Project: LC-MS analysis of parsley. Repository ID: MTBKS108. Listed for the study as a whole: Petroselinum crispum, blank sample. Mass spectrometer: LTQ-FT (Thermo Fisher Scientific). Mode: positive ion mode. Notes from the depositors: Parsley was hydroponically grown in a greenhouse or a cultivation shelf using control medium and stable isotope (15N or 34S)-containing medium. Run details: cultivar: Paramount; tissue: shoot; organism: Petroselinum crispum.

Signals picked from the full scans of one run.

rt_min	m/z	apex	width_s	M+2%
40.92	447.113	3.3e4	19	-
40.98	423.202	1.6e5	21	-
40.98	348.202	9.5e4	25	-
40.98	569.282	5.5e4	25	-
40.98	486.153	5.2e4	12	-
40.98	145.050	1.3e4	42	-
41.05	474.264	5.3e4	17	-
41.05	387.201	5.2e4	25	-
41.05	491.212	1.7e4	21	-
41.05	184.089	1.3e4	66	-
41.12	511.209	1.3e5	17	-
41.12	631.260	1.1e5	17	-
41.12	518.317	1.1e5	17	-
41.12	498.254	6.0e4	17	-
41.12	538.286	5.5e4	21	-
41.12	495.241	4.8e4	21	-
41.12	392.288	1.8e4	43	-
41.20	528.266	8.4e4	21	-
41.20	443.149	6.3e4	13	-
41.20	697.162	4.4e4	25	-
41.27	479.187	7.0e4	20	-
41.27	340.160	6.6e4	24	-
41.27	894.366	3.3e4	16	-
41.27	404.156	3.1e4	21	-
41.27	633.274	3.0e4	24	-
41.27	464.220	1.7e4	29	-
41.34	607.202	7.0e4	36	-
41.34	521.258	6.3e4	36	-
41.34	395.097	5.4e4	23	-
41.34	717.266	4.6e4	16	-
41.34	499.238	4.5e4	25	-
41.34	642.240	4.3e4	31	-
41.34	715.380	2.9e4	57	-
41.34	305.123	2.2e4	16	-
41.40	548.364	1.1e5	15	-
41.40	541.262	9.4e4	18	-
41.40	616.260	9.4e4	18	-
41.40	566.282	7.3e4	18	-
41.40	419.172	4.9e4	18	-
41.40	699.254	3.6e4	39	-
41.40	492.245	3.3e4	27	-
41.40	892.340	2.4e4	18	-
41.40	331.174	2.2e4	24	-
41.40	581.226	2.0e4	24	-
41.46	843.219	1.6e5	14	-
41.46	410.201	3.7e4	23	-
41.46	393.175	3.7e4	18	-
41.46	784.156	2.9e4	32	-
41.46	415.161	1.1e4	36	-
41.52	436.218	1.5e5	21	-
41.52	450.196	7.9e4	26	-
41.52	602.280	3.5e4	17	-
41.52	363.198	2.5e4	15	-
41.58	379.174	1.6e5	24	-
41.58	344.134	7.8e4	21	-
41.58	608.217	7.8e4	26	-
41.64	385.185	1.5e5	20	-
41.64	416.249	6.5e4	16	-
41.64	416.211	5.0e4	32	-
41.69	397.189	2.1e5	21	-
41.69	495.149	1.6e5	21	-
41.69	453.155	1.6e5	21	-
41.69	530.186	1.6e5	17	-
41.69	295.102	1.3e5	16	-
41.69	437.183	8.0e4	17	-
41.69	942.457	7.7e4	13	-
41.69	414.194	3.6e4	13	-
41.69	513.160	3.4e4	17	-
41.69	501.173	2.9e4	21	-
41.69	610.230	1.8e4	32	-
41.74	326.181	6.4e4	17	-
41.74	425.144	6.2e4	21	-
41.74	634.292	5.9e4	13	-
41.74	624.381	3.1e4	14	-
41.74	442.171	2.3e4	14	-
41.79	459.280	1.5e5	17	-
41.79	465.139	8.2e4	21	-
41.79	497.237	5.5e4	14	-
41.79	504.339	5.3e4	14	-
41.79	506.164	4.5e4	21	-
41.79	498.161	3.5e4	35	-
41.79	441.103	3.4e4	21	-
41.79	403.160	2.4e4	25	-
41.79	500.233	1.9e4	25	-
41.86	339.105	1.8e5	25	-
41.86	350.217	1.1e5	19	-
41.86	498.254	4.1e4	29	-
41.86	356.133	4.0e4	15	-
41.86	198.185	1.8e4	33	-
41.93	542.259	1.8e5	19	-
41.93	347.170	1.4e5	23	-
41.93	363.180	1.3e5	19	-
41.93	647.217	7.5e4	20	-
41.93	345.170	4.8e4	15	-
41.93	467.257	3.6e4	19	-
41.93	472.274	3.0e4	21	-
41.93	364.198	2.5e4	25	-
41.98	390.139	2.0e5	23	-
41.98	412.218	1.5e5	15	-
41.98	484.275	1.1e5	15	-
41.98	418.246	8.3e4	20	-
41.98	538.286	7.1e4	27	-
41.98	432.151	5.7e4	23	-
41.98	359.171	4.4e4	31	-
41.98	406.170	4.1e4	23	-
41.98	355.102	3.7e4	15	-
41.98	521.130	2.7e4	15	-
41.98	448.180	2.4e4	31	-
42.05	548.143	1.8e5	16	-
42.05	427.236	1.6e5	16	-
42.05	387.201	1.5e5	23	-
42.05	464.213	1.3e5	16	-
42.05	787.269	7.6e4	16	-
42.05	467.222	7.2e4	16	-
42.05	359.168	3.7e4	25	-
42.05	313.165	1.9e4	92	-
42.12	536.197	2.1e5	39	-
42.12	517.286	1.5e5	16	-
42.12	463.217	1.3e5	16	-
42.12	509.178	6.9e4	12	-
42.12	555.243	6.3e4	19	-
42.12	413.144	5.1e4	23	-
42.12	562.344	4.7e4	16	-
42.12	227.164	1.8e4	15	-
42.18	465.233	1.9e5	37	-
42.18	347.133	9.6e4	23	-
42.18	389.217	9.1e4	37	-
42.18	348.201	7.1e4	23	-
42.18	274.128	4.2e4	24	-
42.18	265.145	3.7e4	27	-
42.18	503.248	3.5e4	16	-
42.18	503.189	2.0e4	27	-
42.18	595.216	1.9e4	31	-
42.18	392.286	1.7e4	77	-
42.18	613.253	1.6e4	46	-
42.25	447.222	1.3e5	20	-
42.25	399.165	6.6e4	60	-
42.25	285.169	5.8e4	16	-
42.25	315.180	3.8e4	20	-
42.25	625.304	3.7e4	19	-
42.25	438.240	3.4e4	23	-
42.25	333.191	2.5e4	27	-
42.31	547.332	1.8e5	15	-
42.31	512.234	1.2e5	15	-
42.31	547.239	1.1e5	23	-
42.31	442.170	7.5e4	15	-
42.31	592.391	5.5e4	19	-
42.31	300.184	5.2e4	15	-
42.38	542.244	1.4e5	18	-
42.38	393.152	1.4e5	18	-
42.38	363.165	1.1e5	18	-
42.38	352.160	9.4e4	21	-
42.44	400.254	1.7e5	21	-
42.44	281.138	1.5e5	18	-
42.44	765.224	1.3e5	18	-
42.44	455.249	8.9e4	18	-
42.44	472.274	8.1e4	15	-
42.44	461.201	5.7e4	22	-
42.44	323.207	5.1e4	13	-
42.44	377.178	4.7e4	21	-
42.50	383.170	6.2e4	25	-
42.50	411.111	5.3e4	17	-
42.50	667.150	4.8e4	18	-
42.50	806.341	2.6e4	25	-
42.50	476.180	2.0e4	21	-
42.55	616.261	1.2e5	21	-
42.55	519.185	1.0e5	17	-
42.55	419.190	9.9e4	17	-
42.55	429.139	8.5e4	17	-
42.55	489.161	7.4e4	22	-
42.55	372.166	7.0e4	21	-
42.55	538.286	5.3e4	14	-
42.55	581.246	4.0e4	22	-
42.55	386.144	3.8e4	17	-
42.55	491.175	3.7e4	14	-
42.55	464.246	2.2e4	17	-
42.55	509.130	1.8e4	14	-
42.60	653.208	1.9e5	17	-
42.60	365.063	9.0e4	25	-
42.60	325.113	8.1e4	17	-
42.60	349.088	5.6e4	25	-
42.60	462.160	5.4e4	22	-
42.60	508.204	5.2e4	22	-
42.60	675.190	4.2e4	14	-
42.60	691.164	2.5e4	17	-
42.60	198.185	1.7e4	64	-
42.60	446.212	1.6e4	41	-
42.67	445.133	1.6e5	22	-
42.67	843.220	1.5e5	15	-
42.67	492.243	6.8e4	19	-
42.67	643.317	6.6e4	45	-
42.67	346.081	2.3e4	17	-
42.73	423.202	2.0e5	28	-
42.73	497.181	1.6e5	19	-
42.73	641.171	1.2e5	12	-
42.73	550.214	8.1e4	15	-
42.73	438.241	5.4e4	16	-
42.73	537.124	4.6e4	23	-
42.73	607.203	3.9e4	28	-
42.73	457.183	3.8e4	15	-
